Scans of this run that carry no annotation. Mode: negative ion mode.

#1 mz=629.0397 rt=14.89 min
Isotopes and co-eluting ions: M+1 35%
60.948 | 37; 64.996 | 11; 214.955 | 16; 214.981 | 28; 215.014 | 111; 215.048 | 26; 215.074 | 19; 301.704 | 31; 396.307 | 11; 501.012 | 14; 609.023 | 19; 629.040 | 1000

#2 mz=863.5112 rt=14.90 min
60.943 | 1000; 112.959 | 365; 213.015 | 754; 256.129 | 416; 257.127 | 371; 270.736 | 356; 312.757 | 370; 702.756 | 671

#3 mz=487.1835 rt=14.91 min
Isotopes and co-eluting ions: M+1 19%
64.082 | 49; 73.040 | 635; 85.040 | 72; 94.912 | 50; 95.999 | 51; 109.975 | 54; 129.015 | 51; 158.155 | 60; 173.057 | 113; 218.972 | 138; 218.997 | 89; 259.107 | 1000; 299.995 | 54; 451.262 | 62; 478.218 | 61; 483.798 | 62; 487.184 | 587

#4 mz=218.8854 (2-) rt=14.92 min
60.680 | 141; 61.987 | 182; 85.335 | 79; 115.545 | 99; 129.867 | 84; 132.990 | 107; 158.893 | 116; 160.842 | 1000; 170.986 | 179; 172.884 | 117; 174.989 | 615; 175.037 | 201; 178.992 | 460; 184.876 | 240; 190.992 | 202; 198.982 | 355; 199.000 | 507; 201.834 | 418; 201.879 | 81; 202.886 | 172; 216.995 | 499

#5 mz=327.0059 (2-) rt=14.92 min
60.949 | 37; 93.670 | 17; 105.513 | 16; 161.881 | 17; 240.988 | 22; 286.990 | 82; 307.002 | 229; 309.246 | 21; 327.006 | 1000

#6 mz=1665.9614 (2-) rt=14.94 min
191.297 | 611; 565.028 | 787; 740.171 | 1000; 1011.648 | 873

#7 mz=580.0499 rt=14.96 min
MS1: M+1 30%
53.991 | 6; 60.944 | 12; 60.948 | 15; 129.936 | 6; 169.886 | 7; 297.257 | 6; 302.189 | 6; 367.036 | 77; 461.267 | 6; 491.051 | 13; 559.034 | 18; 560.044 | 18; 580.050 | 1000

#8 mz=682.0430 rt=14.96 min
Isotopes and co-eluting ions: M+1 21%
60.944 | 68; 143.011 | 171; 147.150 | 27; 213.014 | 332; 239.010 | 82; 277.266 | 29; 453.034 | 1000; 600.098 | 34; 650.054 | 107; 682.043 | 390

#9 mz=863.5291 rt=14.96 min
94.887 | 237; 203.125 | 293; 204.848 | 290; 213.015 | 298; 219.081 | 1000; 219.105 | 478; 289.002 | 290; 307.325 | 243; 407.282 | 234; 616.830 | 250; 712.572 | 318

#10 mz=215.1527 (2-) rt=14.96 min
55.018 | 60; 59.956 | 50; 60.952 | 99; 103.715 | 51; 114.164 | 50; 115.983 | 53; 116.995 | 98; 124.902 | 62; 125.872 | 1000; 128.995 | 158; 147.004 | 78; 148.756 | 53; 153.128 | 117; 157.863 | 324; 159.041 | 63; 166.992 | 263; 171.102 | 74; 182.859 | 405; 190.560 | 55; 194.987 | 499; 195.005 | 93; 197.118 | 145

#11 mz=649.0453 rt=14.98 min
118.851 | 13; 139.886 | 11; 213.014 | 28; 218.969 | 52; 295.022 | 12; 327.005 | 14; 347.012 | 21; 367.017 | 14; 369.837 | 13; 387.024 | 28; 435.023 | 198; 501.015 | 17; 580.055 | 33; 629.039 | 43; 649.046 | 1000

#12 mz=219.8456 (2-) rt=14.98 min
129.866 | 5; 159.894 | 5; 160.842 | 65; 184.876 | 14; 201.835 | 24; 201.880 | 11; 202.887 | 15; 219.846 | 1000

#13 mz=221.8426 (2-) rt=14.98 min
60.952 | 6; 99.925 | 7; 118.899 | 9; 141.867 | 11; 162.839 | 102; 176.837 | 59; 177.033 | 5; 184.877 | 6; 186.873 | 13; 201.879 | 6; 202.887 | 7; 203.832 | 27; 203.876 | 12; 204.884 | 16; 219.846 | 14; 221.842 | 1000; 239.852 | 5

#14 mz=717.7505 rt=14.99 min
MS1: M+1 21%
60.027 | 171; 60.943 | 414; 78.958 | 133; 95.921 | 146; 255.233 | 226; 701.571 | 256; 709.257 | 141; 717.756 | 1000

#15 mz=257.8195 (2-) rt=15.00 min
218.148 | 12; 219.846 | 440; 221.842 | 1000; 257.820 | 27

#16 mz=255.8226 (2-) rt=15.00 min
112.984 | 13; 201.835 | 16; 217.850 | 19; 219.845 | 1000; 255.822 | 17

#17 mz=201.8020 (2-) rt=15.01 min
141.868 | 20; 159.893 | 49; 164.836 | 1000; 166.833 | 305; 201.802 | 839; 219.846 | 29

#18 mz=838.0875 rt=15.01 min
60.946 | 856; 60.949 | 498; 104.904 | 498; 301.710 | 1000; 450.553 | 469; 578.536 | 535; 701.450 | 688; 838.086 | 708

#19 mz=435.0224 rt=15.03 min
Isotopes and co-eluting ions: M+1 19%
218.061 | 28; 307.001 | 6; 327.006 | 21; 347.012 | 24; 395.010 | 8; 415.020 | 30; 435.023 | 1000

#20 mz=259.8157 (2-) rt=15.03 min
60.594 | 12; 158.846 | 28; 160.841 | 28; 203.831 | 23; 204.883 | 12; 205.830 | 11; 217.849 | 16; 218.988 | 16; 219.053 | 25; 219.079 | 15; 221.842 | 1000; 223.839 | 760; 238.993 | 10; 241.813 | 11; 259.816 | 38

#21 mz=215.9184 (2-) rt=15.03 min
55.254 | 32; 57.626 | 32; 60.593 | 75; 61.987 | 92; 95.577 | 34; 97.417 | 30; 125.872 | 1000; 126.880 | 84; 127.869 | 45; 157.862 | 237; 170.886 | 39; 172.993 | 108; 210.394 | 33; 219.070 | 154; 219.484 | 31

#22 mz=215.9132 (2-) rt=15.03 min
55.139 | 36; 60.856 | 90; 61.987 | 93; 74.197 | 40; 124.436 | 38; 125.872 | 1000; 126.881 | 49; 127.869 | 65; 128.050 | 41; 153.128 | 42; 157.863 | 286; 170.871 | 38; 178.846 | 40; 193.302 | 36; 196.064 | 35; 204.199 | 39

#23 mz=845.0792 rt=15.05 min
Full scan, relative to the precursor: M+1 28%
60.945 | 587; 60.949 | 428; 301.705 | 760; 366.120 | 417; 409.031 | 363; 701.344 | 453; 742.497 | 405; 845.078 | 1000

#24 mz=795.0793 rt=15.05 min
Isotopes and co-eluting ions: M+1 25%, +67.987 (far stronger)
60.942 | 239; 60.945 | 434; 84.867 | 243; 122.013 | 262; 167.882 | 271; 181.865 | 285; 701.593 | 364; 795.079 | 1000

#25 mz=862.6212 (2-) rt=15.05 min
60.948 | 1000; 103.865 | 342; 138.072 | 370; 146.632 | 328; 213.014 | 652; 354.680 | 394; 373.362 | 327; 388.373 | 399; 702.486 | 476; 864.281 | 453

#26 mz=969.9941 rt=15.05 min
184.967 | 153; 209.897 | 160; 450.068 | 182; 600.251 | 193; 701.555 | 220; 706.259 | 175; 969.996 | 1000

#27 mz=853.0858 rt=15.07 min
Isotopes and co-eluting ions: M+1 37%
60.946 | 167; 195.223 | 100; 213.016 | 128; 255.235 | 107; 264.013 | 80; 301.709 | 198; 853.088 | 1000

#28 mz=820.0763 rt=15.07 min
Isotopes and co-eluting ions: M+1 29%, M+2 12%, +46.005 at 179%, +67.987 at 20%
60.949 | 174; 60.952 | 158; 170.023 | 82; 215.014 | 1000; 215.040 | 310; 396.348 | 83; 773.446 | 83; 820.077 | 485

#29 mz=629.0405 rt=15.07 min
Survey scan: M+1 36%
60.947 | 40; 355.203 | 14; 408.795 | 14; 609.033 | 24; 629.040 | 1000

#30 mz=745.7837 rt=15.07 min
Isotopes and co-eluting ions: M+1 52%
60.946 | 288; 281.249 | 316; 282.253 | 177; 414.704 | 97; 578.268 | 106; 702.866 | 110; 745.782 | 1000

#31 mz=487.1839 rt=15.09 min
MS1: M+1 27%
60.944 | 52; 60.947 | 56; 73.040 | 808; 85.040 | 51; 173.059 | 135; 225.942 | 52; 259.107 | 1000; 406.991 | 64; 446.992 | 74; 487.183 | 691

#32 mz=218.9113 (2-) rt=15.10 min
60.860 | 133; 61.987 | 111; 125.354 | 69; 132.990 | 157; 134.730 | 79; 135.025 | 88; 154.992 | 89; 158.893 | 75; 160.842 | 543; 170.986 | 164; 174.990 | 650; 175.037 | 87; 178.992 | 372; 184.877 | 82; 190.992 | 147; 198.981 | 315; 199.000 | 377; 199.017 | 103; 201.835 | 204; 201.879 | 97; 202.886 | 154; 215.305 | 1000

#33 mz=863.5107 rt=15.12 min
60.946 | 1000; 109.874 | 321; 213.015 | 824; 301.709 | 844; 435.026 | 385; 702.597 | 620; 789.871 | 494; 805.538 | 420

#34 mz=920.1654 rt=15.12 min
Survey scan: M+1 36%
457.394 | 512; 656.848 | 477; 677.462 | 448; 708.401 | 971; 920.162 | 1000

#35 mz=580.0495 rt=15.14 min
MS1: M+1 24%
59.951 | 6; 60.945 | 11; 60.949 | 11; 88.882 | 5; 183.793 | 6; 191.904 | 6; 194.196 | 6; 204.188 | 6; 209.822 | 6; 218.989 | 5; 315.099 | 6; 367.035 | 96; 471.026 | 9; 479.053 | 7; 491.045 | 16; 511.056 | 7; 540.036 | 9; 559.036 | 19; 560.041 | 22; 580.050 | 1000

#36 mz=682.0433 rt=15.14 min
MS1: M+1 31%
56.081 | 27; 67.032 | 31; 115.948 | 29; 143.011 | 221; 213.015 | 425; 219.076 | 105; 219.103 | 71; 229.010 | 49; 239.011 | 66; 257.021 | 28; 265.091 | 38; 453.034 | 1000; 453.399 | 31; 467.944 | 31; 488.895 | 43; 650.051 | 112; 682.043 | 485

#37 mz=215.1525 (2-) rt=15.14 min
60.945 | 80; 67.492 | 65; 70.283 | 57; 116.995 | 67; 121.516 | 62; 122.893 | 72; 125.872 | 1000; 127.869 | 81; 128.995 | 178; 146.813 | 66; 153.128 | 103; 157.863 | 237; 159.042 | 115; 166.993 | 376; 171.103 | 94; 182.859 | 659; 186.897 | 67; 194.988 | 609; 195.008 | 158; 197.118 | 92; 204.570 | 56; 219.077 | 135

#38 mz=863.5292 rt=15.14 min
95.968 | 211; 167.112 | 223; 213.016 | 389; 219.092 | 1000; 347.013 | 296; 496.192 | 248; 516.798 | 239

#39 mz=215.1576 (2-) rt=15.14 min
55.804 | 63; 59.233 | 63; 60.592 | 82; 73.674 | 65; 99.924 | 66; 104.572 | 78; 125.872 | 1000; 126.881 | 110; 128.995 | 172; 151.613 | 64; 153.129 | 85; 157.863 | 275; 159.043 | 101; 164.996 | 92; 166.993 | 333; 167.007 | 66; 171.101 | 93; 182.860 | 678; 194.988 | 647; 195.006 | 120; 197.117 | 98; 219.074 | 289

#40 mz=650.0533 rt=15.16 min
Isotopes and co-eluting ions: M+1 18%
213.014 | 209; 218.958 | 112; 260.940 | 27; 328.013 | 38; 348.017 | 31; 387.026 | 30; 435.026 | 121; 436.029 | 90; 650.051 | 1000

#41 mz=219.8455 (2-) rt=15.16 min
160.842 | 75; 184.876 | 11; 201.834 | 27; 201.879 | 10; 202.888 | 12; 219.845 | 1000

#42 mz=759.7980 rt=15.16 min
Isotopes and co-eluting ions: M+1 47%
97.910 | 116; 166.148 | 127; 218.915 | 480; 382.901 | 125; 759.796 | 1000

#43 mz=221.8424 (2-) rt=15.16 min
60.596 | 6; 99.925 | 11; 118.899 | 11; 121.029 | 10; 141.867 | 10; 147.901 | 6; 154.992 | 8; 162.839 | 105; 176.837 | 80; 176.905 | 9; 177.913 | 6; 186.872 | 14; 202.888 | 8; 203.832 | 22; 203.875 | 6; 204.883 | 12; 218.902 | 17; 219.845 | 14; 221.842 | 1000

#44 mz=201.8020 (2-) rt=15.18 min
141.868 | 17; 155.886 | 10; 159.893 | 57; 164.836 | 1000; 166.833 | 307; 201.802 | 872; 218.093 | 12; 219.845 | 23

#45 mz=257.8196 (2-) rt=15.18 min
203.832 | 15; 218.143 | 16; 219.846 | 456; 221.842 | 1000; 257.819 | 27

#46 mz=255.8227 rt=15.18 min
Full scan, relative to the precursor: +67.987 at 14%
112.985 | 16; 201.835 | 16; 217.850 | 20; 219.846 | 1000; 255.823 | 18

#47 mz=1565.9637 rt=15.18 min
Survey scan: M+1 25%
198.085 | 278; 218.975 | 1000; 336.242 | 301; 361.372 | 301; 418.423 | 281; 506.788 | 251; 518.417 | 263; 700.516 | 265; 1406.017 | 322

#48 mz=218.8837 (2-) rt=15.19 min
60.112 | 124; 60.594 | 162; 61.987 | 160; 62.271 | 126; 75.617 | 143; 104.493 | 109; 129.866 | 158; 132.990 | 236; 142.993 | 114; 154.992 | 229; 160.842 | 863; 170.987 | 451; 174.990 | 1000; 175.037 | 176; 178.993 | 591; 179.009 | 180; 184.877 | 131; 190.992 | 338; 198.983 | 558; 199.000 | 840; 201.835 | 464; 201.879 | 209

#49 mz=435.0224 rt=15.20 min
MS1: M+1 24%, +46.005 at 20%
60.951 | 9; 306.999 | 6; 327.007 | 27; 345.016 | 7; 347.011 | 22; 367.019 | 9; 374.992 | 7; 395.004 | 8; 415.021 | 22; 435.023 | 1000

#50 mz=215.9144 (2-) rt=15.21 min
53.267 | 35; 53.420 | 32; 55.415 | 36; 56.055 | 30; 60.591 | 36; 60.594 | 39; 61.850 | 28; 61.987 | 103; 63.741 | 28; 65.444 | 37; 87.805 | 29; 91.078 | 36; 125.872 | 1000; 126.880 | 47; 127.869 | 45; 157.863 | 209; 172.992 | 76; 219.066 | 157

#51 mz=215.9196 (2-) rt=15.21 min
53.245 | 36; 53.793 | 39; 55.270 | 37; 60.786 | 83; 60.789 | 39; 61.987 | 86; 105.104 | 36; 116.397 | 34; 125.872 | 1000; 126.881 | 45; 127.869 | 46; 157.862 | 323; 170.871 | 53; 172.993 | 111; 184.860 | 42; 213.447 | 42

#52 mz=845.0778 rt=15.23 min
63.034 | 161; 74.067 | 160; 88.070 | 187; 103.957 | 196; 845.083 | 1000

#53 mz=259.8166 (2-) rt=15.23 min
60.654 | 11; 158.846 | 21; 160.842 | 27; 203.831 | 18; 204.883 | 14; 217.397 | 15; 217.422 | 35; 221.842 | 1000; 222.850 | 10; 223.839 | 718; 259.815 | 38

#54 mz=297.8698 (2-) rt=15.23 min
59.765 | 15; 60.944 | 17; 60.947 | 29; 112.985 | 21; 122.323 | 15; 125.873 | 23; 134.894 | 51; 136.891 | 25; 210.891 | 20; 219.846 | 419; 224.910 | 24; 228.904 | 42; 242.919 | 42; 246.869 | 199; 259.899 | 18; 260.885 | 268; 260.914 | 23; 261.893 | 1000; 262.902 | 15; 279.856 | 26; 297.871 | 36; 301.703 | 40

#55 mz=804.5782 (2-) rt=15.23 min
60.890 | 213; 60.942 | 461; 60.945 | 196; 90.594 | 186; 95.137 | 202; 141.401 | 208; 178.826 | 225; 232.257 | 205; 254.005 | 229; 255.233 | 604; 281.249 | 1000; 301.706 | 366; 305.253 | 235; 401.068 | 268; 523.642 | 212; 702.171 | 421

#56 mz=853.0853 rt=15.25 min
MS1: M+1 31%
60.949 | 194; 60.952 | 154; 64.944 | 100; 68.919 | 98; 120.031 | 91; 153.995 | 100; 213.015 | 209; 215.011 | 759; 215.038 | 848; 238.149 | 113; 277.941 | 102; 285.976 | 127; 635.795 | 107; 853.086 | 1000

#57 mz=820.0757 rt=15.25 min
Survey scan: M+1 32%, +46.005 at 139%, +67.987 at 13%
60.946 | 358; 85.980 | 139; 170.909 | 116; 288.728 | 132; 347.025 | 111; 375.814 | 140; 603.385 | 140; 702.789 | 247; 724.195 | 129; 820.074 | 1000

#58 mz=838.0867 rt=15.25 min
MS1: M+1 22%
71.883 | 101; 215.942 | 1000; 231.242 | 108; 838.090 | 243

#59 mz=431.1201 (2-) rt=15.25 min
53.848 | 42; 55.083 | 39; 60.763 | 128; 65.878 | 45; 143.050 | 50; 171.058 | 63; 173.058 | 402; 199.037 | 658; 215.939 | 520; 231.011 | 73; 231.075 | 1000; 317.697 | 47; 350.992 | 68; 368.381 | 52; 370.996 | 138; 390.996 | 213; 411.001 | 254; 431.123 | 149

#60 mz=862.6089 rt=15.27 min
88.886 | 192; 213.014 | 339; 218.982 | 1000; 329.042 | 215; 345.138 | 197; 367.018 | 244

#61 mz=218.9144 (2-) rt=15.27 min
60.945 | 136; 61.987 | 187; 142.897 | 123; 158.893 | 150; 160.842 | 1000; 166.866 | 134; 170.987 | 250; 171.006 | 141; 172.883 | 143; 174.990 | 830; 175.037 | 222; 178.992 | 409; 179.010 | 153; 184.877 | 186; 190.992 | 246; 198.982 | 423; 199.000 | 597; 199.017 | 141; 201.835 | 444; 201.879 | 106; 202.886 | 217; 237.857 | 109

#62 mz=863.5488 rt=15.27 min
101.026 | 551; 188.240 | 716; 213.014 | 1000

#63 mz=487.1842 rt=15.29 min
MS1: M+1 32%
73.040 | 700; 125.145 | 48; 173.058 | 61; 247.284 | 52; 259.107 | 1000; 308.011 | 57; 406.995 | 61; 455.722 | 52; 470.258 | 52; 487.183 | 673

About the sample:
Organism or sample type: Danio rerio
Instrument: Thermo Q Exactive HF-X Orbitrap
This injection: material: muscle; method: reversed phase C18, positive/negative switching, lipidomics; time: 4 weeks; genotype: wild type; chromatography: Reversed phase; ACQUITY UPLC BEH C18 (100 x 2.1mm,1.7um)
Study: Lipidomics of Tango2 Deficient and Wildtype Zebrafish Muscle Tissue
